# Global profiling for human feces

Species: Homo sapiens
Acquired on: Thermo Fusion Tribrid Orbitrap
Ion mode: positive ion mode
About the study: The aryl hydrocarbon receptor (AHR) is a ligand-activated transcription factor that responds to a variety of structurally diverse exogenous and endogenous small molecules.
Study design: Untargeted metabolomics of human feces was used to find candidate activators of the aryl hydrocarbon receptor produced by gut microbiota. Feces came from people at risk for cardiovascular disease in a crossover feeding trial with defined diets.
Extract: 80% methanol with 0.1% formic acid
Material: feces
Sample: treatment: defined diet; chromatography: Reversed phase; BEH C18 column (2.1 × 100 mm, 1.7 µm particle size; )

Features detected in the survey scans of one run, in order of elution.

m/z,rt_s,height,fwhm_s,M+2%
122.0602,20,9.6e4,8,-
122.0602,32,1.0e5,12,-
122.0602,38,9.0e4,9,-
100.0777,41,1.5e5,9,-
90.0087,41,7.1e4,30,-
90.5261,44,6.9e5,8,-
111.0443,44,5.7e5,5,-
202.0777,44,5.1e5,8,-
111.5582,44,2.4e5,8,-
200.0768,44,2.2e5,7,-
79.5198,45,1.7e5,8,-
151.0387,45,1.4e5,6,-
178.2791,46,3.6e5,8,-
95.5213,46,2.8e5,8,-
195.0139,46,2.0e5,7,-
86.5179,46,1.6e5,8,-
165.0510,46,1.6e5,8,-
114.0402,46,1.5e5,8,-
428.8983,46,1.3e5,5,-
105.5256,46,1.2e5,9,-
79.5279,46,1.2e5,7,-
86.0344,46,1.1e5,8,-
247.0126,46,1.1e5,7,-
312.9205,47,1.4e6,6,25
382.9285,47,1.2e6,6,-
143.9969,47,1.1e6,7,-
265.0157,47,1.1e6,7,28
124.0413,47,1.1e6,9,-
88.9528,47,1.1e6,7,-
183.9634,47,1.0e6,6,-
398.9060,47,9.2e5,7,-
184.9601,47,9.2e5,6,-
328.8980,47,9.1e5,6,-
284.9256,47,8.4e5,6,28
104.5266,47,8.3e5,7,-
102.9705,47,7.5e5,8,-
114.9878,47,7.4e5,7,-
383.9292,47,7.4e5,6,-
142.0351,47,7.2e5,8,-
113.5319,47,7.1e5,8,-
105.0035,47,6.7e5,8,-
270.9457,47,6.6e5,6,-
186.0612,47,6.4e5,8,-
227.9842,47,6.3e5,6,-
91.0450,47,6.2e5,7,-
269.9487,47,6.2e5,7,-
129.9793,47,6.1e5,8,-
178.2805,47,6.0e5,7,-
384.9256,47,6.0e5,7,-
442.8786,47,6.0e5,6,-
161.0296,47,5.9e5,8,-
166.0350,47,5.1e5,7,-
213.0245,47,4.9e5,7,-
143.0191,47,4.5e5,7,-
400.9033,47,4.4e5,6,-
146.0299,47,4.2e5,9,-
77.0207,47,4.2e5,7,-
91.5426,47,4.2e5,9,-
156.0143,47,4.1e5,8,-
399.9069,47,4.1e5,7,-
99.5344,47,4.1e5,7,-
158.0299,47,4.1e5,8,-
132.9983,47,3.8e5,7,-
119.0142,47,3.6e5,7,-
80.0347,47,3.5e5,8,-
138.0402,47,3.4e5,7,-
426.9009,47,3.4e5,6,-
184.0282,47,3.4e5,7,-
178.0350,47,3.2e5,6,-
169.0459,47,3.2e5,7,-
231.0350,47,3.1e5,8,-
98.9756,47,3.0e5,6,-
240.9531,47,2.9e5,7,-
202.9329,47,2.8e5,6,-
95.0293,47,2.6e5,6,-
164.9860,47,2.6e5,6,-
98.5179,47,2.6e5,5,-
257.9771,47,2.4e5,6,-
91.5101,47,2.4e5,7,-
92.5266,47,2.3e5,8,-
167.0191,47,2.3e5,7,-
85.5370,47,2.3e5,7,-
556.8590,47,2.2e5,5,-
150.0402,47,2.2e5,8,-
159.0140,47,2.1e5,6,-
103.5370,47,2.1e5,8,-
354.9334,47,2.1e5,5,-
140.0021,47,2.0e5,6,-
118.5661,47,2.0e5,8,-
100.5154,47,2.0e5,7,-
140.9861,47,1.9e5,6,-
296.9429,47,1.9e5,6,-
92.0346,47,1.8e5,6,-
458.8560,47,1.8e5,6,-
196.0456,47,1.8e5,8,-
106.5154,47,1.7e5,7,-
112.0232,47,1.6e5,8,-
198.0611,47,1.6e5,8,-
208.0455,47,1.6e5,9,-
209.0772,47,1.5e5,9,-
170.0483,47,1.5e5,5,-
140.0558,47,1.5e5,5,-
177.0071,47,1.4e5,8,-
84.0372,47,1.4e5,8,-
107.0581,47,1.3e5,6,-
255.9442,47,1.3e5,8,-
172.9781,47,1.2e5,9,-
180.0507,47,1.1e5,6,-
103.0535,47,1.1e5,10,-
243.9595,47,1.1e5,5,-
107.5233,47,1.0e5,9,-
106.4897,48,9.4e5,6,-
102.5530,48,8.6e5,7,-
99.0338,48,7.9e5,8,-
78.5292,48,7.7e5,7,-
168.0507,48,6.9e5,7,-
190.0350,48,6.2e5,8,-
90.0285,48,5.9e5,7,-
80.5399,48,5.6e5,8,-
145.0347,48,5.3e5,7,-
103.5101,48,4.8e5,6,-
104.0346,48,4.5e5,6,-
75.0325,48,4.4e5,8,-
110.5093,48,4.3e5,6,-
121.5206,48,4.2e5,8,-
112.5154,48,3.9e5,7,-
136.0245,48,3.9e5,7,-
83.5214,48,3.6e5,7,-
229.0557,48,3.2e5,8,-
97.5102,48,2.8e5,5,-
89.5451,48,2.8e5,8,-
90.5292,48,2.7e5,6,-
105.0425,48,2.7e5,7,-
98.5266,48,2.7e5,6,-
96.0371,48,2.7e5,6,-
112.5423,48,2.5e5,6,-
105.5344,48,2.4e5,7,-
185.0296,48,2.4e5,8,-
116.0346,48,2.4e5,6,-
104.5180,48,2.4e5,6,-
129.5763,48,2.3e5,6,-
195.9942,48,2.3e5,6,-
78.0372,48,2.2e5,6,-
344.8756,48,2.1e5,5,-
78.5205,48,2.1e5,6,-
111.5257,48,2.1e5,6,-
171.0140,48,2.0e5,7,-
97.5370,48,2.0e5,6,-
157.0347,48,1.9e5,6,-
115.0241,48,1.8e5,6,-
235.0451,48,1.8e5,8,-
90.0371,48,1.8e5,8,-
96.5292,48,1.7e5,6,-
97.0450,48,1.7e5,6,-
91.0143,48,1.6e5,7,-
110.5417,48,1.6e5,7,-
134.0451,48,1.6e5,8,-
172.0456,48,1.6e5,10,-
115.5369,48,1.5e5,6,-
103.0450,48,1.5e5,5,-
114.0038,48,1.4e5,7,-
106.0502,48,1.4e5,8,-
96.0115,48,1.4e5,3,-
103.5518,48,1.4e5,6,-
117.0423,48,1.3e5,7,-
87.5258,48,1.2e5,8,-
156.0507,48,1.0e5,6,-
106.9901,48,1.0e5,5,-
117.9976,49,1.2e6,7,-
97.4844,49,5.2e5,7,-
107.4886,49,1.7e5,6,-
84.9115,53,1.3e6,13,-
112.1122,53,8.6e5,10,-
366.8625,53,7.9e5,3,-
350.8847,53,7.5e5,3,-
238.9026,53,6.9e5,3,-
156.0422,53,6.1e5,4,-
124.9228,53,5.8e5,3,-
115.4949,53,3.7e5,8,-
127.0030,53,3.6e5,15,-
158.0299,54,6.4e5,10,-
86.9089,54,5.0e5,7,-
223.9721,54,4.1e5,4,-
362.0847,54,4.1e5,4,-
219.0265,54,3.3e5,4,-
136.0969,54,3.1e5,4,-
186.0528,54,2.6e5,3,-
174.0074,54,2.3e5,9,-
130.0351,54,2.2e5,9,-
189.1597,54,2.2e5,3,-
159.0765,55,1.3e6,4,-
142.0630,55,1.3e6,4,-
255.1339,55,1.3e6,4,-
230.1023,55,1.1e6,4,-
166.0533,55,1.1e6,4,-
120.1021,55,1.1e6,4,-
216.0353,55,1.1e6,4,-
202.1914,55,1.1e6,4,-
235.0125,55,1.0e6,6,-
98.0603,55,1.0e6,6,-
